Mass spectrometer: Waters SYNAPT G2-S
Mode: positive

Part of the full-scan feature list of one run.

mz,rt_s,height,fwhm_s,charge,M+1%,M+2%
182.660,811,4.7e2,18,-,-,-
182.188,811,3.7e2,10,-,-,-
115.350,811,3.6e2,5,-,-,-
115.280,811,3.6e2,6,-,-,-
182.844,812,5.7e2,13,-,-,-
182.543,812,5.2e2,16,-,-,-
182.672,813,5.3e2,12,-,-,-
115.659,813,4.4e2,6,-,-,-
114.145,814,6.4e2,6,-,-,-
115.294,814,5.4e2,16,-,-,-
182.632,814,5.4e2,9,-,-,-
115.851,814,5.0e2,17,-,-,-
182.757,816,5.9e2,5,-,-,-
115.747,816,4.9e2,25,-,-,-
115.792,816,4.6e2,15,-,-,-
115.366,816,4.5e2,9,-,-,-
115.888,816,4.1e2,16,-,-,-
115.413,816,3.6e2,10,-,-,-
182.610,817,3.8e2,11,-,-,-
182.514,817,3.6e2,6,-,-,-
115.700,817,3.4e2,14,-,-,-
760.226,818,5.3e2,9,-,-,-
487.155,819,1.1e3,73,-,-,-
115.782,819,6.0e2,13,-,-,-
182.736,820,5.1e2,7,-,-,-
115.872,820,4.3e2,11,-,-,-
115.788,820,3.6e2,9,-,-,-
471.181,821,8.2e2,55,-,-,-
573.191,821,7.8e2,33,-,-,-
115.441,821,4.3e2,12,-,-,-
687.189,821,3.7e2,8,-,-,-
386.149,821,3.5e2,14,-,-,-
182.546,821,3.5e2,9,-,-,-
643.253,823,6.8e2,17,-,-,-
729.289,823,5.3e2,13,-,-,-
359.123,823,4.6e2,14,-,-,-
136.931,823,4.1e2,11,-,-,-
142.035,823,3.8e2,7,-,-,-
213.072,824,6.5e2,14,-,-,-
831.299,824,5.1e2,25,-,-,-
